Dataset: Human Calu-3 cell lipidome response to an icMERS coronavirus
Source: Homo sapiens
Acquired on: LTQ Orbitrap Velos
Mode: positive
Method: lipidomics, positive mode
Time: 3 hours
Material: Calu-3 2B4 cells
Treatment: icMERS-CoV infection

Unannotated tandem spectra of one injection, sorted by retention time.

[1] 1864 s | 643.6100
345.2626:30 359.2429:58 368.9816:36 392.3981:28 531.4998:36 535.4681:27 539.2683:33 541.6287:27 570.5490:24 583.6488:54 597.4724:62 608.6304:32 625.6052:97 626.5238:100

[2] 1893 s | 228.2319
72.9387:6 88.0800:34 102.0726:26 110.0754:6 128.0347:42 166.2051:7 170.1674:15 171.0947:5 182.1744:9 193.2001:34 200.1335:7 210.2325:100 211.1035:63 212.0486:15

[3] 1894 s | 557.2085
183.1254:19 340.0891:18 538.5282:4 539.6593:28 540.2825:100

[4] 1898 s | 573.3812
396.1860:16 443.4323:22 489.0730:31 491.3711:25 497.4609:15 499.4982:15 510.1949:14 514.3394:14 515.4559:54 527.8321:17 528.6284:15 555.4609:100 556.6217:26 565.6094:32

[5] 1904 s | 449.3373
94.9867:34 97.1007:34 106.0880:33 109.1012:43 128.9534:100 142.1747:43 154.8133:38 162.9583:34 269.3117:34 325.0707:36 350.3992:37 407.3865:63 418.2906:38 431.3780:43

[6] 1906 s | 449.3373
141.1726:8 155.0428:7 181.0645:6 375.2402:15 389.4268:20 390.8635:10 391.4725:20 393.1945:19 403.4604:18 407.3726:9 431.4393:100 432.4149:16 433.2220:18 444.7310:8

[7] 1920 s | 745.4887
117.0701:20 122.0738:6 128.0553:6 128.9535:11 132.0290:5 156.1637:5 167.0714:7 184.0732:71 185.0757:7 193.1013:31 219.1741:100 467.1284:6 489.9006:7 657.6420:7

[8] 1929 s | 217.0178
111.0639:17 114.0862:7 129.1150:18 130.0317:22 131.1485:5 155.1025:100 157.0667:23 161.2030:10 171.2026:3 173.1649:86 175.1089:10 189.1752:18 199.1774:68 200.1276:3

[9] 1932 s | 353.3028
109.0869:7 135.0801:8 149.0739:7 163.2128:7 164.8875:12 191.2176:14 263.2953:7 281.3396:8 293.1432:6 295.3167:11 297.2832:15 318.3761:11 335.3789:100 344.9012:7

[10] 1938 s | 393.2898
71.0577:14 113.0235:38 113.9996:19 148.9098:60 149.9467:57 150.9445:53 167.0126:20 168.0771:13 262.1386:10 279.1485:14 280.0956:57 281.1109:100 375.4084:31 376.3454:10

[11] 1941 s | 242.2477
88.0973:8 102.1140:17 109.1434:10 135.0486:17 138.0877:9 154.1055:11 159.1347:14 173.0872:10 182.0467:27 196.1471:18 197.1576:16 200.0419:18 224.1400:100 225.1310:41

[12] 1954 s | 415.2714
171.0052:5 172.0087:3 189.0157:8 190.0190:5 301.1408:22 302.1441:53 303.1466:14 415.2718:100

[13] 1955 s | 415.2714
189.0606:7 229.2359:4 231.2869:4 283.2536:6 297.2461:4 301.1963:49 302.2400:100 303.2406:43 327.2957:10 357.1583:6 359.4298:6 383.2668:5 397.3383:41 406.8900:8

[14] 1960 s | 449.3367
184.1071:5 281.2432:6 290.3626:5 331.3786:7 364.0162:6 376.3798:17 389.3423:24 391.1782:21 393.1887:17 405.3611:11 418.9984:6 431.5243:100 432.5033:11 433.2181:14

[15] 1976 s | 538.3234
104.1067:37 167.9796:21 184.0732:4 477.2715:41 495.2821:2 538.3242:100

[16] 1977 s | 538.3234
167.8721:11 477.2902:100 478.3405:8 505.0529:7 520.6353:7 521.3430:9

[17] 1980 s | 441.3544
269.2278:4 309.3367:4 385.4135:11 423.4290:100 424.4965:6 432.9461:3

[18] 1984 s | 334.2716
135.0292:21 167.0725:12 170.9244:13 185.1453:34 236.1478:14 243.1311:13 249.9338:16 264.2045:10 276.0264:10 288.2025:21 291.9543:10 307.1522:20 316.2450:100 317.2305:58

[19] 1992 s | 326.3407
97.0893:4 111.0686:4 137.0624:6 174.9465:9 228.1768:5 249.2259:7 250.9601:31 267.2701:100 284.2830:6 298.2725:8 308.2446:20 309.3085:12

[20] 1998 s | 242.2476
95.0795:9 128.0667:7 154.1477:12 181.1707:6 183.1299:8 184.0659:13 196.1810:19 198.1296:16 200.1200:14 206.1506:19 224.2014:88 225.0988:100 225.7384:7 226.8064:8

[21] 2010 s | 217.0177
111.0045:12 129.9921:6 133.1175:8 135.0750:9 147.0423:20 155.0694:48 157.0822:27 157.9598:7 159.1859:8 161.1370:25 173.0748:96 188.2246:8 199.1452:100

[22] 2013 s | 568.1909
163.0033:3 371.1120:48 483.3468:4 497.1362:3 508.4791:4 519.1674:100 550.4887:9 551.4551:12

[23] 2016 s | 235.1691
100.1243:4 138.1661:7 176.0417:4 177.2043:6 187.1899:10 190.0283:3 193.1385:34 203.0642:4 217.2060:100

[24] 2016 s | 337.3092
95.0852:3 97.1010:7 109.1010:4 111.1168:4 114.0911:4 121.1011:3 128.1070:3 135.1170:5 149.1324:3 247.2420:9 256.2633:100 265.2520:9 282.2790:28

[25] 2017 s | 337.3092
226.2624:3 247.2635:5 256.2470:16 265.2078:13 268.3385:3 282.2551:100 320.3051:4

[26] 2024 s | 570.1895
371.1164:18 372.1149:5 373.1029:21 485.2460:6 509.4762:22 510.3390:8 512.2677:7 521.1527:100 525.5195:7 534.6544:5 551.3886:18 552.5806:32 553.5908:40 561.8686:9

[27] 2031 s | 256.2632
102.0304:5 116.1290:12 137.1113:10 155.1858:5 158.1969:12 162.1701:4 174.0535:4 191.2222:4 200.1925:15 216.0597:5 238.2283:55 239.2684:100 240.2170:4 256.2615:54

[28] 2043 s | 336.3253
125.1663:4 137.1089:6 142.0668:5 210.1450:3 217.2013:5 226.2296:9 251.1195:4 254.2815:7 276.2553:4 278.2518:4 301.3083:38 318.3831:19 319.3275:100 320.1475:5

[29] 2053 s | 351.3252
95.0852:60 97.1008:38 109.1009:92 111.1167:31 113.0595:23 123.1166:91 137.1324:100 151.1482:44 165.1636:34 179.1793:30 183.1377:71 249.2217:19 333.3146:58 351.3206:64

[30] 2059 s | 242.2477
138.0751:17 142.1437:17 181.1941:19 182.0962:24 183.0924:20 184.0198:29 188.1819:27 189.1091:29 196.1627:20 198.2084:27 199.1796:17 206.1799:53 224.1646:100 225.1776:78

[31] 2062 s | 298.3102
153.1180:6 171.0960:7 197.1915:11 199.1691:9 211.1078:7 225.2560:6 227.1730:7 238.0992:16 239.1959:17 245.2698:6 256.2189:27 263.2990:21 280.2486:77 281.2288:100

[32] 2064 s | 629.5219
363.2743:2 431.3363:20 461.3349:2 475.3992:8 487.3990:3 500.4042:1 517.3970:35 543.4615:8 557.4779:1 614.4980:2 629.5209:100

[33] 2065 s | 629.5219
364.3815:4 431.4977:20 461.4382:6 475.4898:7 487.4003:9 517.4672:100 518.4769:11 543.5302:20 544.5685:3

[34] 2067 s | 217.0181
82.9727:6 111.0163:4 129.0803:12 132.9846:10 135.1407:4 155.0915:34 156.9778:23 161.1936:5 173.1570:69 175.1316:10 176.0174:3 199.1159:100 200.0736:10

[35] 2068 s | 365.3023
109.1016:5 123.1174:3 128.9539:4 150.0366:3 194.9767:3 293.8360:3 314.9670:3 365.3040:100

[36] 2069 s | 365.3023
123.0581:6 127.0468:6 165.0334:7 179.1169:5 231.2475:7 235.0709:6 263.1653:9 307.3097:12 315.3896:7 319.3761:13 321.3011:7 322.2670:12 347.3435:100 356.2820:10

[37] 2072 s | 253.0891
111.0906:7 128.8802:9 137.1121:9 169.1240:7 176.9986:14 179.1794:11 192.9879:23 195.1098:25 207.1707:9 211.0462:43 221.2606:10 225.2122:8 235.2528:100 236.2432:11

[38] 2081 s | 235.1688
57.0738:14 122.9518:19 128.9874:10 138.0467:15 151.0249:11 175.1714:8 179.2303:25 189.0662:9 190.9819:25 193.0580:44 201.0100:10 207.2523:12 217.1815:100 218.1268:14

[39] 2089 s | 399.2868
173.1110:4 199.0747:12 255.2157:15 269.2554:6 273.1360:6 287.3077:4 299.1939:69 325.2361:4 337.3815:17 339.3581:6 353.3654:5 363.3578:11 381.3748:100 382.3957:6

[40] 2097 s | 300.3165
85.1220:11 88.9718:6 165.1323:10 171.8730:7 194.0585:11 202.1985:14 216.2133:11 219.0873:9 228.2763:7 240.1341:7 252.2658:9 254.2721:23 282.2785:48 283.2523:100

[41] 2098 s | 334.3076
148.9639:27 167.9745:13 179.1971:10 204.1018:12 210.1499:9 225.1200:13 249.8485:16 263.2845:12 264.2622:43 280.1682:9 292.1877:25 306.9828:29 316.3407:100 325.7915:15

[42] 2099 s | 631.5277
431.3356:3 432.3394:8 433.3425:5 462.3392:1 475.3985:3 476.4023:9 477.4048:3 517.3963:3 518.3999:16 519.4023:14 544.4628:3 545.4680:3 558.4802:1 631.5291:100

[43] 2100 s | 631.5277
364.3307:4 431.3743:9 432.4284:24 433.4183:10 462.4610:5 475.5213:4 476.4803:9 488.5052:7 489.5050:5 517.4625:23 518.4839:100 519.4927:70 544.5638:14 545.5746:12

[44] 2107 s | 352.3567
88.1055:46 128.9980:11 151.0851:18 199.2034:19 227.1840:11 247.1987:11 248.2961:17 265.2100:17 269.1973:23 293.3671:14 297.3608:15 309.1161:13 335.4131:100 336.3368:20

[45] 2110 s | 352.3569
135.1341:17 156.1227:29 170.1505:61 177.1769:19 198.2365:93 226.2497:73 240.2382:71 265.2804:80 282.3435:61 292.2183:21 296.2562:80 316.3448:19 334.3724:100 335.3816:36

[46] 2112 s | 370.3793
258.2659:3 287.2584:3 323.3671:8 329.0053:10 352.3533:100 353.2033:21 355.1848:36

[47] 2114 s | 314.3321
183.1679:7 184.1818:6 184.8127:5 193.9174:8 209.2228:5 212.1691:9 269.1569:14 271.2605:15 273.0966:5 279.2286:10 284.2030:6 296.2936:100 297.2593:63 298.2525:7

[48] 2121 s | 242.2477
102.0482:18 116.0958:17 123.0945:14 135.1585:16 154.0732:15 155.1351:27 168.9507:23 182.0118:59 183.0796:14 184.1050:27 206.1905:17 207.2049:50 212.8596:20 225.1473:100

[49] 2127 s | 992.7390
277.1609:66 295.1639:60 351.2588:36 369.2158:19 515.5154:34 517.4080:28 533.4167:21 535.4596:39 553.4337:22 627.5222:64 645.5337:100 663.6157:30 811.6725:20 975.7717:17

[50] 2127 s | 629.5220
283.2635:2 284.2676:2 363.2750:3 431.3364:27 461.3333:3 475.3994:13 487.3986:3 500.4062:2 517.3970:41 543.4619:10 555.4636:1 557.4772:1 614.4985:2 629.5219:100

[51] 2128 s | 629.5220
364.3798:4 431.3753:20 432.4094:3 461.4268:7 475.3503:7 487.4391:7 500.4999:4 517.4211:100 518.5286:11 543.4792:19 611.6769:4 612.5438:3

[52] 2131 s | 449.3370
92.0853:51 102.9780:52 109.8691:60 110.0276:50 111.8432:56 123.1180:80 128.9538:100 153.8374:53 310.1209:49 386.6612:70 401.9983:67

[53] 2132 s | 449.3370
165.0624:9 269.0197:7 279.3468:11 319.2902:11 337.3067:6 347.1833:8 389.2629:20 391.3122:9 393.0942:18 405.4463:9 413.3726:24 421.4052:6 431.4355:100 432.4063:22

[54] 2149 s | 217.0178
111.0146:23 129.0211:14 130.0660:5 147.1322:5 148.9747:9 155.0416:69 157.0783:60 161.2099:17 170.9909:10 173.1632:67 174.9842:4 176.1228:26 199.0803:100 199.9246:21

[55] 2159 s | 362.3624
81.0592:14 125.0931:12 169.1843:16 220.1840:10 233.0963:10 274.1810:13 302.1326:11 307.1784:11 313.2646:14 317.2747:14 331.4080:9 344.3628:88 345.3961:100 346.3976:9

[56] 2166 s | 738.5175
124.9998:3 184.0732:100 185.0768:25 186.0775:12

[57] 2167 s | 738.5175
183.9494:100 184.9252:39 186.0645:14 555.5513:5 597.4130:3 720.5754:6 721.4865:3

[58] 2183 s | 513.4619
307.3315:18 337.2147:19 370.2544:22 374.2847:19 402.3612:27 428.5191:16 454.2997:19 455.4260:86 457.4261:14 458.4405:84 487.9455:16 495.4905:100 496.5288:56 504.6776:39

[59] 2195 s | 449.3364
123.1032:6 291.1042:9 334.2341:5 364.1725:9 389.4194:11 390.2733:10 393.1080:12 403.4016:7 405.2914:7 407.1885:6 413.3798:6 431.4242:100 432.4026:30 433.3090:6

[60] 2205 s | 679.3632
358.3330:14 397.2844:15 411.3300:17 577.6511:15 581.5335:21 582.4931:41 619.4918:38 621.3648:31 622.0766:16 634.7165:14 635.5011:13 654.1691:25 661.7509:76 662.7034:100

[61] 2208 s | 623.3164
147.1170:27 148.1204:14 223.0524:6 239.0471:7 244.9977:31 246.0013:7 321.0290:11 322.0323:6 377.0918:16 378.0952:16 433.1547:64 434.1575:100 435.1599:20 623.3173:47

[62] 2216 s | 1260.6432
542.5977:4 640.1077:4 857.7922:4 920.4337:4 950.5472:100 951.1497:27 991.9675:9 1057.2051:9 1092.5464:6 1138.8511:14 1183.1276:7

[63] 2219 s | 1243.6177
453.3166:6 510.3305:5 620.6800:3 621.3695:80 622.3558:100 623.3331:83

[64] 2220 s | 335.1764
193.0959:4 205.0939:6 213.2021:7 215.2002:8 223.0123:20 243.1829:46 271.2885:28 277.1364:6 279.0984:100 281.1553:9 283.2690:3 317.2789:5

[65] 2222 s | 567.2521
223.0518:17 271.2055:16 272.2086:19 273.2122:20 279.1139:15 280.1175:25 281.1200:15 337.1826:16 378.0947:15 454.1259:15 455.1289:29 510.1870:30 511.1910:100 567.2534:84

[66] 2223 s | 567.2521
272.2192:3 273.1897:3 335.2160:4 336.2227:7 337.1985:7 455.2000:3 509.3336:3 510.3267:33 511.2582:100

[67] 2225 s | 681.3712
184.0999:3 583.4391:4 596.2408:5 621.4045:100 622.4371:39 639.5510:6 656.6189:3 663.7389:6

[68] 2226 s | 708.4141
151.9464:5 184.0736:100 185.0771:14 286.1115:4 305.2340:5 359.9560:4 465.1826:6 509.1839:10 525.8462:5 596.1616:5 621.3067:22 634.3163:5 644.9164:5 683.2832:5

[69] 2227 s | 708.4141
184.0419:42 185.0349:6 317.1204:5 390.3292:4 520.6536:4 550.7633:4 621.4094:100 622.4626:8 628.6178:4 630.3882:4 663.5590:6 678.4782:5 690.6675:11 691.5228:6

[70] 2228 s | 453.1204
143.0857:3 159.0807:6 175.0157:5 205.0415:4 223.0522:100 241.0628:22 279.1148:10 297.1254:5 397.0606:44 453.1233:57

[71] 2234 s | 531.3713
262.1961:9 271.2770:11 335.3918:8 393.4296:8 445.3932:8 449.2662:21 459.4978:16 473.3897:20 475.4421:15 487.7806:8 489.3150:9 496.4972:8 513.5625:100 522.9479:18

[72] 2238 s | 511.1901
223.0520:25 224.0551:21 225.0570:8 241.0627:3 279.1140:7 280.1176:9 281.1209:5 298.1276:3 398.0624:3 399.0653:4 453.1230:5 454.1255:32 455.1284:34 511.1909:100

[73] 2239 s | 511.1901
222.9824:13 223.9666:10 225.0216:4 279.0603:6 280.0399:7 281.0688:4 398.0680:5 453.2000:19 454.1359:100 455.1262:84

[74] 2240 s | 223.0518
139.1647:4 141.0981:8 143.1118:11 157.0810:4 159.0309:38 165.1263:7 177.1389:5 183.0372:11 194.9637:3 205.1294:100 206.1620:5 207.0335:14

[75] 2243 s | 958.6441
213.1628:4 215.1429:10 223.0528:18 271.2058:16 279.1139:23 335.1774:23 433.1561:13 453.1223:26 509.1850:100 565.2473:21 584.6719:4 599.8750:5 621.3087:99 641.3464:4

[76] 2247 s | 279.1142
94.9280:4 148.9779:25 159.0588:6 167.0752:12 187.2389:9 205.0670:71 215.1409:57 221.2177:7 223.0589:100 224.0528:5 225.1888:10 244.2562:6 261.2261:24 262.2984:12

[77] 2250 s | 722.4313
183.9969:39 364.2861:8 478.4496:20 496.3528:100 582.3787:9 605.3713:14 622.4426:9 623.4359:36 662.6684:11 664.7420:8 686.7601:8 703.9500:12 704.8491:23 705.6172:40

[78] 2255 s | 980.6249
286.9980:17 429.2138:12 598.6243:17 643.4704:100 683.6041:27 743.2430:15 795.6103:13 835.5339:17 839.7037:12 852.0033:20 860.5002:18 924.2303:15 962.8975:29 963.8477:16

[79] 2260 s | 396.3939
102.8505:3 123.1178:4 128.9533:10 159.0809:10 175.0148:5 205.0415:9 223.0520:100 239.0457:6 241.0626:29 259.1828:3 284.3305:7 303.0195:4 350.3089:3 378.3726:4

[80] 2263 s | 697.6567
183.9554:13 323.3231:9 491.2474:6 577.5401:7 599.6031:100 600.6252:19 612.3294:13 637.5323:9 638.6068:21 639.5032:15 641.2772:10 679.5257:6 680.4518:14 689.1237:13

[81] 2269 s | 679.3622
184.1556:15 423.0931:18 475.3324:18 538.5768:16 549.3994:16 564.5380:17 594.2333:25 621.4724:17 635.3729:16 636.6744:15 643.4586:28 661.3458:100 662.4183:78 671.0775:19

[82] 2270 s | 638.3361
526.1122:4 581.2722:14 582.2935:100 620.5309:8 621.3747:15

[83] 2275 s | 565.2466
215.1643:4 241.1142:4 279.2144:5 335.2456:13 453.2285:6 509.2433:100 547.5784:13

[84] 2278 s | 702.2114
223.0851:29 306.0907:22 355.1559:31 364.4014:35 371.1389:78 429.0884:67 445.1788:83 484.2719:27 644.3661:19 666.5563:20 667.3226:100 683.6731:23 684.5704:76 685.6163:42

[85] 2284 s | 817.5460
219.0682:11 459.2617:7 479.1935:12 481.2927:6 575.2377:3 576.3000:73 630.9523:4 632.3390:100 688.3276:17

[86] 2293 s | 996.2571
339.9740:14 604.2614:4 622.2036:100 640.3241:55 642.5137:3 643.9863:6 856.5591:3 911.0278:6 911.7927:5 935.8127:3 978.7054:7 979.3859:4 987.4464:5

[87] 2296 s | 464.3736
121.9923:44 128.9535:100 185.8737:55 244.0895:47 261.9140:43 269.1389:44 361.2852:51 389.7423:50 444.1541:50

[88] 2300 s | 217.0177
89.1234:4 113.1187:4 119.1052:6 128.9673:11 130.0279:27 155.0846:86 157.1576:62 158.1737:7 161.0504:7 173.1403:100 183.1413:9 199.1057:88 200.0752:8

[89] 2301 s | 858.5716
184.1000:59 516.5223:53 659.7533:47 673.7148:40 696.7307:21 717.6253:15 770.7621:34 771.7189:100 773.5059:13 815.9465:15 824.6844:13 827.8605:21 840.4827:34 841.1031:16

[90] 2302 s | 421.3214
85.0557:30 126.9879:74 128.0898:43 129.1146:16 275.1228:47 276.1649:84 277.1716:80 291.2222:16 294.2835:30 295.2100:26 355.4272:16 376.3152:33 403.3310:100 404.2972:22

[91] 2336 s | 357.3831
135.8954:22 151.0929:19 214.1192:12 225.2853:19 231.2411:16 245.2798:20 298.1225:11 300.2029:13 311.2138:19 321.3647:17 327.1139:12 339.3878:100 340.2710:29 341.3300:62
